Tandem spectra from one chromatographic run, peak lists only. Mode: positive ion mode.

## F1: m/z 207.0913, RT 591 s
mz,rel. int.
65.9261,82
80.9493,51
121.9753,149
124.0780,59
124.9391,97
132.1366,45
139.9729,40
140.0016,67
140.9899,59
142.9488,89
148.1112,71
149.0188,50
150.0265,92
151.0281,219
158.0111,165
160.9594,266
165.0749,46
165.0973,73
165.9637,211
176.0212,61
181.0245,105
181.0532,124
181.0721,60
181.0950,65
181.1317,77
181.1500,41
181.1671,96
183.9750,999
189.1028,68
197.9941,40
198.9877,105
200.0545,75
203.0061,71

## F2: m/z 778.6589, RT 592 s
mz,rel. int.
301.1394,339
380.2824,53
413.2676,999
743.6244,103
778.6514,66

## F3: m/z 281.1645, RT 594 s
mz,rel. int.
121.0265,46
122.0317,54
149.0228,606
150.0262,839
151.0273,999
206.0871,54
207.0917,117
281.1667,90

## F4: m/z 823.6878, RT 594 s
mz,rel. int.
352.2472,75
352.3573,137
519.4517,42
521.4569,137
523.4730,61
545.4555,114
547.4763,267
573.4902,146
575.4980,82
818.7268,999
823.6838,887

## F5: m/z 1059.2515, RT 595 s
mz,rel. int.
197.0801,290
357.0699,41
845.6794,48
863.6925,463
880.7210,999
974.7372,76

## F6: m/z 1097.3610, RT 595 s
mz,rel. int.
59.0625,86
863.6951,93
880.7165,226
974.7320,75
1059.2953,999
1059.7104,43

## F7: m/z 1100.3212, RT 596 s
mz,rel. int.
1059.2902,233
1097.3280,999
1100.3182,230

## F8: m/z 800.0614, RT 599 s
mz,rel. int.
577.8554,259
659.9305,103
742.0084,999
800.0622,99

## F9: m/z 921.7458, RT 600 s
mz,rel. int.
59.0618,98
293.2270,41
311.2438,89
312.2475,43
573.4830,60
575.5030,999
576.5076,599
577.8480,150
599.5007,197
600.5035,75
601.5199,372
602.5222,107
621.4918,207
622.4947,113
623.5003,162
624.5060,123
647.5003,89
647.5589,42
648.5128,66
649.5195,160
650.5155,83
659.9332,64
742.0103,716
799.8021,44
800.0646,226
903.7471,256
904.7476,250

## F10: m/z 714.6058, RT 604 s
mz,rel. int.
135.1222,54
147.1144,123
161.1314,119
368.1796,80
369.3472,999
369.3653,204
599.4920,153
714.5963,661

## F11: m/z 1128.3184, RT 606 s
mz,rel. int.
221.0846,20
225.0423,7
239.0954,19
281.0520,19
295.1040,18
299.0630,30
341.0191,10
355.0710,121
359.0298,15
369.1226,15
415.0368,13
429.0899,141
503.1091,57
577.1289,19
651.1469,11
899.7205,7
901.7277,29
944.7717,11
1095.2657,6
1111.2961,52
1124.7034,13
1128.3185,999

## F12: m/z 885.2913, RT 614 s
mz,rel. int.
580.8301,82
581.8354,45
612.8881,41
877.7250,999
883.2800,119
885.2920,227

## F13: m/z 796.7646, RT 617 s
mz,rel. int.
495.4423,70
523.4726,999
537.4883,72
551.5048,564
579.5349,44

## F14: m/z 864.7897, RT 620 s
mz,rel. int.
549.4877,433
551.5035,358
575.5037,999
577.5195,374
603.5367,61
848.7742,963
864.7830,99

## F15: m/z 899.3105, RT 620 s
mz,rel. int.
287.2364,48
313.2700,66
549.4887,288
551.5017,253
552.5081,93
575.5035,673
577.5186,504
578.5176,471
599.5051,60
600.5090,116
603.5348,48
625.5216,100
626.5227,265
848.7705,999
864.5417,60
864.7827,346
882.7643,186
899.3038,210

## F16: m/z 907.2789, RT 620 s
mz,rel. int.
551.5017,45
575.5016,61
577.5187,115
578.5242,144
625.5178,40
626.5229,81
848.7742,118
882.7664,54
898.7858,47
899.3114,66
899.7927,999

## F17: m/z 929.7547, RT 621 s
mz,rel. int.
551.5060,12
575.4988,15
577.5231,19
578.5222,28
625.5238,15
626.5190,16
848.7754,28
864.7831,13
882.7564,20
899.3129,17
899.7899,239
907.3014,272
907.7676,47
929.7577,999

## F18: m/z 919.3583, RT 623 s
mz,rel. int.
612.8884,152
613.8906,872
614.8942,999
615.9043,235
916.4271,53
919.3535,944

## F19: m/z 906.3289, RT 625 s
mz,rel. int.
601.5226,109
603.5335,57
603.8298,26
605.8450,30
606.8470,24
612.8798,25
623.5042,89
624.5061,26
625.5112,35
900.8044,240
906.3242,999

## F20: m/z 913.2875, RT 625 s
mz,rel. int.
607.8534,86
608.8618,863
609.8682,999
610.8744,849
611.8804,574
612.8865,350
613.8937,151
905.7604,180
906.3212,126
906.7640,385

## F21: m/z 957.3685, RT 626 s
mz,rel. int.
59.0630,60
610.8757,127
611.8814,999
612.8875,872
613.8942,370
614.8949,44
916.2590,47
916.3449,889
957.3699,869

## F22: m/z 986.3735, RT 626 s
mz,rel. int.
611.8790,195
612.8896,184
613.8939,69
916.3397,279
957.3696,999
957.7890,128

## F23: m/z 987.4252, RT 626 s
mz,rel. int.
88.1128,72
611.8785,177
612.8845,133
613.8972,65
916.3394,263
929.7601,60
957.3689,999
957.7972,115
987.4175,893

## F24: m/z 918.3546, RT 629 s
mz,rel. int.
612.8860,101
613.8912,707
614.8970,105
918.3501,999

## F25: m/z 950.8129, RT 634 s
mz,rel. int.
575.5027,89
577.5212,999
579.5354,62
603.5366,629
605.5502,115
876.8053,780
950.8206,394

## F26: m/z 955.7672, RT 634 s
mz,rel. int.
577.5204,342
603.5350,200
605.5542,214
649.5118,51
876.8064,395
950.8112,999
950.9225,50
955.7709,753

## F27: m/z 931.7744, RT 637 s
mz,rel. int.
601.5195,95
603.5357,663
605.5514,87
629.5533,53
885.7947,41
902.8205,836
931.7744,999

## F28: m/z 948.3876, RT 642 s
mz,rel. int.
563.5000,74
565.5165,118
577.5209,97
579.5314,44
591.5376,159
593.5507,44
605.5529,42
864.5576,57
864.7993,999
948.3990,196

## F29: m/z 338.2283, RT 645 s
mz,rel. int.
59.0624,999
60.0631,133
60.0836,360
88.1132,71
101.0603,92
129.0504,54
131.0696,91
149.0221,83
321.1835,100
338.2322,88

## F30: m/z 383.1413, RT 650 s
mz,rel. int.
102.1293,51
103.1320,40
121.0243,43
149.0226,999
265.1254,43
265.1815,49
301.1399,947

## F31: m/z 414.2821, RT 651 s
mz,rel. int.
88.1113,71
149.0229,341
301.1410,923
383.1411,58
383.2850,60
383.3333,999

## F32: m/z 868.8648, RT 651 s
mz,rel. int.
579.5350,350
580.5376,954
581.5402,999

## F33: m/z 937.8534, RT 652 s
mz,rel. int.
871.7729,198
907.8466,999

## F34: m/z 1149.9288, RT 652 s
mz,rel. int.
579.5371,48
871.7761,763
907.8410,999
937.8871,789
1149.9308,188

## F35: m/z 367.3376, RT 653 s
mz,rel. int.
88.1131,999
89.1160,383
367.3369,271

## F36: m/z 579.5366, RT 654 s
mz,rel. int.
301.1408,999
367.2638,42
367.3357,52
579.5341,495

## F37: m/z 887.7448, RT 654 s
mz,rel. int.
301.1412,201
579.2920,38
579.5338,152
887.7475,999

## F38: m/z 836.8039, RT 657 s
mz,rel. int.
184.0725,63
537.5228,197
551.5015,53
563.5408,725
565.5526,200
577.5230,72
591.5671,64
651.5348,999
695.5056,99
801.8376,64
819.7933,172
836.8159,899

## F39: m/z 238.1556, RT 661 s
mz,rel. int.
59.0512,186
84.0819,154
87.0468,101
88.1134,225
112.0493,30
119.0922,35
125.1142,29
127.0844,61
136.0542,78
136.0784,71
137.0298,75
137.0397,30
137.1018,45
138.9891,30
150.1050,39
151.0821,43
151.0968,24
153.0893,81
154.0591,121
154.0995,123
155.0443,123
155.0809,103
155.1197,149
160.1109,56
165.0927,41
172.1233,25
175.1337,42
179.0845,158
179.1598,34
193.1504,75
196.1099,194
196.1427,398
203.0950,73
220.1479,47
221.1455,360
238.1550,999

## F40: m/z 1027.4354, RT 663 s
mz,rel. int.
633.9301,115
634.9352,906
635.9398,105
760.0175,138
911.8027,753
1027.4331,999

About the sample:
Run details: run type: pooled QC
Data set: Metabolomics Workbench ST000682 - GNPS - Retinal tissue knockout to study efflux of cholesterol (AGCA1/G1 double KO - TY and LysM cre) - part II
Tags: Metabolomics Workbench, ST000682, MS analysis
Repository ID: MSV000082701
